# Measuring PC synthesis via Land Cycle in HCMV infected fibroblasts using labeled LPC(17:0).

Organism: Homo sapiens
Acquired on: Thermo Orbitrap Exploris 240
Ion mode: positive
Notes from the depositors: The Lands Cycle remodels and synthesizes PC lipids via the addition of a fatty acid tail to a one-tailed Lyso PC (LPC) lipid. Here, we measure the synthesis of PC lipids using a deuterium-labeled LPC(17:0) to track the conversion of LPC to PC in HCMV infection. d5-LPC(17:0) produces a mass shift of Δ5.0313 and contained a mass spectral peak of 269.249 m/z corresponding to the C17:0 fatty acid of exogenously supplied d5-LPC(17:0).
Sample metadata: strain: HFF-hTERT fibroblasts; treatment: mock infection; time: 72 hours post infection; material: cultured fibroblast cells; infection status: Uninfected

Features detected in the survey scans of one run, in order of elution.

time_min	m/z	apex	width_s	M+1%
5.82	440.3583	5.7e4	14	-
5.82	440.3021	5.3e4	20	-
5.84	441.3338	7.5e4	6	-
5.84	324.3260	5.1e4	6	-
5.85	999.8016	1.8e5	5	60
5.85	500.4050	9.6e4	5	58
5.85	474.3788	6.4e4	19	-
5.85	366.7769	6.1e4	2	-
5.85	596.5093	5.6e4	5	-
5.86	519.4883	1.0e5	3	-
5.86	586.4522	8.5e4	23	30
5.88	798.5867	5.9e5	4	40
5.88	490.3890	5.0e5	6	31
5.88	429.2400	4.8e5	6	26
5.88	464.3734	4.7e5	7	29
5.88	435.3217	3.6e5	7	26
5.88	261.1484	1.8e5	7	-
5.88	1191.6969	1.8e5	5	78
5.88	298.3103	1.3e5	5	-
5.88	758.5322	9.2e4	18	-
5.88	737.6243	9.0e4	5	-
5.88	326.3417	8.4e4	4	-
5.88	436.3426	6.7e4	33	-
5.88	736.5482	5.8e4	6	-
5.88	540.5348	5.7e4	22	-
5.88	481.2535	5.7e4	3	-
5.88	422.3264	4.9e4	15	-
5.88	626.2328	4.8e4	12	-
5.89	1169.7140	3.7e5	4	77
5.89	722.5325	2.7e5	7	51
5.89	537.1916	9.8e4	4	-
5.89	536.1651	7.9e4	25	-
5.89	1057.8437	7.6e4	6	55
5.89	509.5039	6.4e4	6	-
5.89	815.5614	6.2e4	6	-
5.89	386.2723	5.7e4	24	-
5.89	529.4260	5.6e4	4	81
5.89	552.4834	5.5e4	4	-
5.89	396.3320	4.9e4	16	-
5.91	472.4359	4.9e5	5	30
5.91	393.2975	3.6e5	4	23
5.91	783.5736	1.3e5	3	-
5.91	458.4203	1.1e5	4	-
5.91	365.3024	9.5e4	4	-
5.91	630.4489	7.1e4	12	-
5.91	1373.8265	6.9e4	3	-
5.91	786.5996	5.6e4	12	-
5.91	700.2517	5.5e4	39	-
5.91	897.7336	4.7e4	3	-
5.92	367.3182	5.3e5	4	22
5.92	401.3413	2.2e5	5	29
5.92	1356.8001	1.8e5	3	86
5.92	259.1902	1.8e5	4	-
5.92	1378.7816	1.4e5	3	105
5.92	700.8850	1.3e5	3	-
5.92	814.6029	1.0e5	5	42
5.92	430.3889	9.9e4	5	-
5.92	383.3309	6.8e4	7	-
5.92	757.5942	5.5e4	3	-
5.92	788.5425	5.5e4	7	-
5.92	562.4828	5.5e4	21	-
5.92	241.1798	5.2e4	3	-
5.93	776.2313	6.2e5	4	64
5.93	345.3363	2.3e5	3	20
5.93	571.3966	2.1e5	4	46
5.93	815.4822	7.4e4	4	-
5.93	810.5267	6.3e4	5	-
5.93	369.3515	6.1e4	4	-
5.93	819.5581	5.5e4	4	-
5.95	795.6658	2.8e5	5	50
5.95	420.2187	5.3e4	17	-
5.96	1197.6830	3.0e5	3	71
5.96	599.3458	2.1e5	3	60
5.96	762.5639	1.7e5	9	44
5.96	642.2099	1.4e5	4	43
5.96	992.7381	1.2e5	4	78
5.96	1201.6973	9.9e4	4	-
5.96	1179.7160	9.4e4	3	-
5.96	1219.7093	8.1e4	3	-
5.96	350.3417	7.1e4	3	-
5.96	700.5719	6.1e4	3	-
5.96	760.6076	6.0e4	5	-
5.97	540.4258	6.3e5	5	33
5.97	752.5142	7.4e4	4	-
5.97	610.3367	6.8e4	3	-
5.97	415.2115	4.9e4	7	-
5.99	1019.7705	1.2e5	3	64
5.99	510.3895	1.1e5	3	-
5.99	814.5583	6.9e4	14	-
6.00	853.7074	5.4e5	5	49
6.00	884.5422	3.2e5	6	49
6.00	962.6764	1.6e5	5	56
6.00	746.5326	1.4e5	40	-
6.00	996.6456	1.3e5	3	-
6.00	647.5119	1.0e5	7	50
6.00	580.4334	9.1e4	8	-
6.00	867.5155	6.3e4	6	-
6.00	836.6811	5.4e4	4	-
6.01	547.5196	6.0e5	4	41
6.01	405.2999	3.2e5	7	28
